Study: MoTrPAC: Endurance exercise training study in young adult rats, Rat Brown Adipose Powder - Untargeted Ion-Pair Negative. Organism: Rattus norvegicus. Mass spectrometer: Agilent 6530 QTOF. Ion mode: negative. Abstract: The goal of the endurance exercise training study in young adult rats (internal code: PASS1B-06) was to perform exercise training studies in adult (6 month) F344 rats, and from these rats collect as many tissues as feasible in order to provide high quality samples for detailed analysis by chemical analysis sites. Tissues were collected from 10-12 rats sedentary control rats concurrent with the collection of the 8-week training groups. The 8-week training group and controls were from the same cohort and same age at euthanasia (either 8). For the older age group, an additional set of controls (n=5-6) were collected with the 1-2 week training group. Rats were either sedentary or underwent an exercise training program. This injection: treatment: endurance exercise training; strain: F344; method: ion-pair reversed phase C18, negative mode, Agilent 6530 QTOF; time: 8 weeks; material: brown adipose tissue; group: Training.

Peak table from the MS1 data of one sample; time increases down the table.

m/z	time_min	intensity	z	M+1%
634.063	2.48	2.3e3	-	-
401.052	2.49	6.2e3	-	-
534.083	2.49	4.4e3	-	-
464.038	2.49	4.2e3	-	-
546.040	2.49	4.2e3	1	36
628.043	2.49	3.8e3	-	-
528.068	2.49	3.5e3	-	-
446.067	2.49	3.4e3	-	-
407.069	2.49	3.4e3	-	-
382.981	2.49	3.2e3	-	-
131.946	2.49	3.1e3	-	-
347.047	2.49	2.6e3	-	-
483.053	2.49	2.3e3	-	-
630.038	2.49	2.3e3	-	-
710.044	2.49	2.3e3	-	-
523.004	2.49	2.2e3	-	-
441.006	2.51	5.8e3	1	31
423.032	2.51	5.1e3	-	-
505.035	2.51	4.4e3	-	-
416.018	2.51	3.0e3	-	-
494.070	2.51	2.6e3	-	-
616.085	2.51	2.6e3	-	-
458.928	2.51	2.4e3	-	-
516.989	2.51	2.3e3	-	-
218.007	2.51	2.3e3	-	-
720.973	2.53	2.3e3	-	-
158.939	2.54	7.9e3	-	-
576.941	2.54	3.0e3	-	-
570.057	2.54	2.7e3	-	-
314.873	2.54	2.7e3	-	-
732.931	2.54	2.2e3	-	-
316.979	2.56	6.7e3	-	-
476.964	2.56	3.6e3	1	34
143.992	2.56	3.4e3	-	-
714.959	2.56	3.2e3	-	-
429.950	2.56	2.5e3	-	-
234.866	2.56	2.2e3	-	-
232.976	2.56	2.2e3	-	-
480.985	2.58	7.6e3	1	22
516.954	2.58	4.3e3	-	-
206.011	2.58	3.5e3	-	-
394.961	2.58	3.5e3	-	-
400.979	2.58	3.4e3	-	-
387.026	2.58	3.1e3	-	-
378.904	2.58	3.0e3	-	-
374.926	2.58	2.2e3	-	-
1035.936	2.59	9.1e3	-	-
374.992	2.59	8.5e3	-	-
1155.977	2.59	8.1e3	-	-
1045.008	2.59	7.2e3	-	-
556.971	2.59	7.0e3	1	35
456.995	2.59	5.8e3	-	-
638.972	2.59	4.9e3	1	31
538.997	2.59	4.6e3	1	27
119.037	2.59	4.1e3	-	-
621.000	2.59	3.3e3	-	-
805.988	2.59	3.1e3	-	-
318.975	2.59	2.6e3	-	-
656.952	2.59	2.6e3	-	-
632.955	2.59	2.5e3	-	-
463.012	2.61	7.1e3	-	-
340.995	2.61	3.9e3	-	-
334.976	2.61	2.9e3	-	-
592.936	2.61	2.3e3	-	-
381.009	2.63	1.2e4	1	15
398.982	2.63	8.7e3	-	-
236.972	2.63	7.2e3	-	-
574.949	2.63	4.0e3	-	-
434.951	2.63	3.7e3	-	-
545.015	2.63	3.4e3	-	-
296.900	2.63	3.2e3	-	-
510.935	2.63	3.2e3	-	-
534.924	2.63	2.6e3	-	-
578.933	2.63	2.2e3	-	-
474.968	2.64	7.9e3	1	17
392.965	2.64	6.1e3	1	22
498.982	2.64	4.5e3	-	-
422.998	2.64	4.2e3	-	-
598.957	2.64	3.3e3	-	-
416.978	2.64	3.2e3	-	-
505.001	2.64	2.9e3	-	-
580.983	2.64	2.7e3	-	-
616.926	2.64	2.6e3	-	-
511.951	2.64	2.6e3	-	-
494.937	2.64	2.5e3	-	-
216.854	2.66	1.1e4	-	-
232.870	2.66	3.8e3	-	-
562.985	2.66	3.0e3	1	44
435.965	2.66	2.4e3	-	-
410.939	2.66	2.3e3	-	-
658.941	2.66	2.2e3	-	-
396.875	2.66	2.2e3	-	-
217.854	2.68	2.6e3	-	-
450.924	2.68	2.5e3	-	-
223.020	2.68	2.3e3	-	-
518.951	2.68	2.2e3	-	-
267.935	2.69	2.8e3	-	-
532.926	2.69	2.5e3	-	-
368.920	2.69	2.4e3	-	-
305.023	2.97	4.2e3	-	-
129.061	2.99	5.7e3	-	-
387.118	3.09	5.0e3	-	-
492.943	3.16	2.3e3	-	-
276.942	3.17	2.4e3	-	-
518.951	3.17	2.2e3	-	-
347.946	3.19	2.7e3	-	-
158.939	3.21	8.1e3	-	-
616.927	3.21	2.4e3	-	-
558.961	3.21	2.3e3	-	-
456.995	3.22	3.4e3	-	-
534.924	3.22	2.6e3	-	-
538.998	3.22	2.2e3	-	-
365.919	3.24	3.5e3	-	-
436.948	3.24	2.2e3	-	-
394.961	3.26	2.5e3	-	-
480.985	3.27	4.3e3	-	-
447.921	3.27	2.7e3	-	-
476.963	3.27	2.5e3	-	-
296.901	3.27	2.2e3	-	-
440.964	3.27	2.2e3	-	-
368.924	3.29	2.7e3	-	-
498.983	3.31	4.2e3	1	24
434.951	3.32	3.9e3	-	-
440.970	3.32	2.6e3	-	-
516.955	3.34	4.3e3	-	-
574.948	3.34	2.7e3	-	-
422.998	3.36	4.0e3	-	-
598.956	3.36	2.5e3	-	-
540.969	3.36	2.2e3	-	-
232.870	3.37	3.4e3	-	-
529.924	3.37	2.9e3	-	-
576.937	3.37	2.6e3	-	-
370.922	3.37	2.5e3	-	-
352.947	3.37	2.2e3	-	-
416.980	3.39	3.1e3	-	-
492.942	3.39	2.5e3	-	-
267.935	3.41	3.4e3	-	-
334.977	3.42	2.4e3	-	-
340.994	3.51	4.2e3	-	-
429.949	3.52	2.7e3	-	-
291.989	3.54	6.0e3	-	-
249.979	3.54	5.2e3	-	-
511.952	3.54	2.7e3	-	-
440.968	3.54	2.6e3	-	-
189.957	3.54	2.4e3	-	-
505.000	3.54	2.2e3	-	-
118.927	3.59	2.9e3	-	-
633.124	3.59	2.7e3	1	53
135.032	3.59	2.6e3	-	-
482.981	3.59	2.6e3	-	-
349.077	3.61	1.2e4	1	14
425.063	3.61	9.2e3	1	18
557.136	3.61	7.7e3	-	-
440.028	3.61	4.7e3	-	-
507.067	3.61	4.5e3	1	28
589.070	3.61	2.5e3	-	-
574.945	3.61	2.3e3	-	-
547.020	3.61	2.2e3	-	-
443.036	3.62	9.6e3	1	21
431.079	3.62	4.1e3	-	-
465.017	3.62	4.0e3	-	-
406.991	3.62	3.9e3	-	-
591.073	3.62	3.6e3	1	32
525.038	3.62	3.0e3	-	-
588.066	3.62	2.9e3	-	-
825.217	3.62	2.4e3	-	-
383.015	3.64	4.8e3	1	24
114.935	3.64	3.1e3	-	-
117.929	3.66	6.0e3	-	-
303.050	3.66	2.6e3	-	-
392.088	3.66	2.4e3	-	-
452.076	3.66	2.3e3	-	-
436.109	3.67	8.3e3	1	25
467.038	3.67	3.5e3	-	-
516.048	3.69	3.4e3	-	-
522.063	3.69	3.0e3	-	-
168.028	3.69	2.7e3	-	-
258.980	3.69	2.5e3	-	-
639.081	3.69	2.4e3	-	-
151.062	3.69	2.4e3	-	-
700.046	3.69	2.3e3	-	-
349.019	3.71	9.3e3	1	22
102.056	3.71	6.7e3	-	-
316.084	3.71	4.5e3	-	-
128.035	3.72	2.7e3	-	-
147.050	3.74	4.7e3	-	-
227.961	3.74	3.9e3	-	-
347.018	3.74	3.2e3	-	-
678.063	3.74	2.4e3	-	-
215.961	3.76	9.5e3	1	18
132.924	3.76	7.8e3	-	-
115.921	3.76	6.0e3	-	-
201.981	3.76	5.6e3	1	14
100.934	3.76	3.4e3	-	-
478.100	3.76	2.5e3	-	-
366.999	3.77	1.0e4	-	-
346.011	3.79	8.5e3	-	-
515.046	3.79	4.2e3	-	-
500.081	3.79	2.7e3	-	-
353.029	3.81	5.6e3	-	-
337.063	3.81	5.1e3	-	-
371.000	3.82	3.4e3	-	-
415.130	3.82	3.3e3	-	-
436.108	3.84	9.8e3	1	19
467.038	3.84	4.5e3	1	26
244.014	3.84	3.2e3	-	-
261.987	3.84	2.2e3	-	-
368.001	3.86	3.1e3	-	-
114.935	3.86	3.0e3	-	-
134.895	3.86	2.9e3	-	-
470.046	3.86	2.4e3	-	-
452.073	3.86	2.4e3	-	-
443.035	3.87	7.2e3	1	17
349.077	3.87	6.6e3	1	28
440.028	3.87	4.3e3	1	29
385.010	3.87	4.2e3	1	34
557.136	3.87	2.8e3	-	-
406.992	3.87	2.4e3	-	-
425.063	3.89	5.2e3	1	22
383.014	3.89	3.4e3	-	-
465.017	3.89	2.8e3	-	-
507.066	3.91	2.4e3	-	-
236.972	3.92	5.8e3	-	-
374.992	3.92	4.8e3	-	-
482.984	3.92	2.2e3	-	-
392.965	3.96	4.4e3	1	27
456.996	3.96	2.9e3	-	-
318.976	3.96	2.5e3	-	-
400.980	3.96	2.4e3	-	-
130.945	3.97	4.7e3	-	-
429.950	3.97	3.9e3	-	-
347.947	3.97	3.4e3	-	-
556.970	3.97	3.3e3	-	-
59.015	3.97	2.5e3	-	-
334.977	3.97	2.4e3	-	-
422.997	3.99	4.4e3	-	-
516.955	3.99	3.9e3	-	-
529.925	3.99	3.7e3	-	-
340.996	3.99	3.1e3	-	-
510.935	3.99	2.2e3	-	-
368.922	3.99	2.2e3	-	-
398.982	4.01	5.2e3	1	26
474.967	4.01	4.2e3	-	-
416.978	4.01	2.9e3	-	-
340.994	4.01	2.8e3	-	-
574.948	4.01	2.7e3	-	-
412.933	4.01	2.5e3	-	-
299.006	4.02	8.0e3	-	-
381.009	4.02	5.4e3	-	-
316.979	4.02	5.2e3	-	-
435.966	4.02	2.6e3	-	-
598.957	4.02	2.2e3	-	-
216.854	4.04	4.5e3	-	-
434.951	4.04	3.2e3	-	-
498.982	4.04	3.1e3	-	-
480.985	4.06	4.2e3	-	-
511.952	4.06	3.5e3	-	-
463.013	4.06	2.8e3	-	-
447.921	4.07	3.7e3	-	-
476.964	4.07	2.6e3	-	-
141.017	4.09	8.0e3	-	-
118.926	4.09	2.9e3	-	-
353.963	4.12	2.5e3	-	-
232.870	4.14	3.1e3	-	-
576.941	4.16	2.3e3	-	-
267.936	4.17	5.2e3	-	-
410.939	4.17	2.5e3	-	-
367.915	4.17	2.4e3	-	-
124.008	4.24	8.6e3	-	-
365.919	4.24	5.5e3	-	-
199.851	4.24	2.5e3	-	-
159.940	4.24	2.3e3	-	-
282.085	4.26	3.5e3	-	-
132.030	4.31	1.2e4	-	-
317.980	4.31	8.3e3	-	-
231.956	4.31	6.8e3	-	-
309.031	4.31	2.4e3	-	-
287.050	4.32	1.2e4	-	-
436.052	4.32	6.7e3	1	21
320.987	4.32	5.7e3	-	-
303.015	4.32	5.1e3	-	-
115.921	4.32	4.9e3	-	-
200.973	4.32	3.6e3	-	-
318.984	4.32	3.2e3	-	-
473.000	4.32	2.5e3	1	41
442.068	4.32	2.3e3	-	-
229.999	4.34	3.5e3	-	-
458.035	4.34	2.3e3	-	-
480.944	4.34	2.2e3	-	-
386.987	4.37	2.5e3	-	-
322.041	4.37	2.4e3	-	-
335.049	4.41	1.2e4	1	16
282.941	4.41	3.4e3	-	-
342.983	4.41	3.3e3	-	-
282.960	4.41	2.8e3	-	-
166.013	4.41	2.3e3	-	-
197.032	4.42	1.1e4	-	-
282.944	4.42	3.4e3	-	-
373.025	4.42	2.5e3	-	-
165.006	4.44	1.1e4	-	-
124.013	4.44	2.9e3	-	-
982.996	4.46	1.1e4	-	-
966.001	4.46	9.4e3	-	-
1155.975	4.46	7.6e3	-	-
1122.958	4.46	7.2e3	-	-
1035.934	4.46	6.8e3	-	-
1062.018	4.46	6.6e3	-	-
1157.974	4.46	4.1e3	-	-
201.958	4.46	3.3e3	-	-
341.001	4.46	3.0e3	-	-
456.996	4.50	2.8e3	-	-
365.136	4.52	5.9e3	-	-
556.971	4.52	3.1e3	-	-
316.979	4.54	4.6e3	-	-
480.986	4.54	3.8e3	1	29
381.009	4.54	3.7e3	-	-
423.000	4.54	2.9e3	-	-
576.941	4.54	2.2e3	-	-
463.011	4.54	2.2e3	-	-
374.993	4.55	4.3e3	-	-
429.950	4.57	4.2e3	-	-
434.951	4.57	3.2e3	-	-
511.952	4.57	3.0e3	-	-
605.910	4.57	2.5e3	-	-
318.976	4.57	2.3e3	-	-
299.006	4.59	7.0e3	-	-
516.956	4.59	2.8e3	-	-
449.919	4.59	2.3e3	-	-
498.983	4.59	2.3e3	-	-
531.919	4.59	2.2e3	-	-
398.982	4.60	4.7e3	1	21
476.958	4.60	2.3e3	-	-
531.923	4.60	2.3e3	-	-
576.937	4.60	2.2e3	-	-
474.968	4.62	3.5e3	-	-
574.950	4.62	2.2e3	-	-
410.940	4.64	3.1e3	-	-
404.064	4.67	6.2e3	-	-
552.975	4.67	2.8e3	-	-
454.999	4.67	2.3e3	-	-
322.061	4.69	9.9e3	-	-
124.008	4.69	5.4e3	-	-
422.037	4.69	5.3e3	-	-
394.945	4.69	4.6e3	-	-
419.030	4.69	3.5e3	1	44
609.098	4.69	3.4e3	-	-
346.056	4.69	2.9e3	-	-
470.976	4.69	2.7e3	-	-
485.032	4.69	2.6e3	-	-
585.010	4.69	2.5e3	-	-
328.078	4.69	2.4e3	-	-
246.075	4.70	9.6e3	1	11
442.083	4.70	9.2e3	1	48
337.026	4.70	7.9e3	-	-
427.119	4.70	7.2e3	1	20
445.092	4.70	5.9e3	1	38
500.001	4.70	5.5e3	-	-
509.122	4.70	5.0e3	-	-
532.175	4.70	4.0e3	-	-
451.114	4.70	3.7e3	-	-
360.162	4.70	3.6e3	-	-
498.021	4.70	3.4e3	-	-
103.921	4.70	3.0e3	-	-
173.102	4.70	3.0e3	-	-
173.962	4.70	2.9e3	-	-
503.007	4.70	2.8e3	-	-
486.066	4.70	2.7e3	-	-
614.180	4.70	2.6e3	-	-
424.033	4.70	2.4e3	-	-
478.051	4.70	2.4e3	-	-
502.104	4.70	2.4e3	-	-
550.150	4.70	2.4e3	-	-
340.034	4.72	6.3e3	1	22
504.039	4.72	3.7e3	1	31
527.094	4.72	3.6e3	1	30
372.992	4.72	3.6e3	-	-
338.032	4.72	3.1e3	-	-
524.087	4.72	3.1e3	-	-
337.928	4.72	3.0e3	-	-
280.013	4.72	2.5e3	-	-
379.976	4.72	2.3e3	-	-
495.013	4.72	2.3e3	-	-
199.851	4.74	2.9e3	-	-
580.025	4.74	2.5e3	-	-
377.937	4.74	2.2e3	-	-
373.992	4.87	2.4e3	-	-
340.995	4.90	2.8e3	-	-
652.180	4.92	2.5e3	-	-
383.114	4.94	7.0e3	1	25
236.972	4.94	5.7e3	-	-
392.965	4.94	4.3e3	-	-
232.870	4.94	3.4e3	-	-
410.939	4.94	3.3e3	-	-
1013.155	4.94	2.8e3	1	38
612.115	4.94	2.7e3	-	-
658.949	4.94	2.2e3	-	-
645.089	4.95	6.2e3	1	28
997.189	4.95	6.0e3	1	34
660.054	4.95	3.8e3	1	42
627.018	4.95	3.6e3	1	40
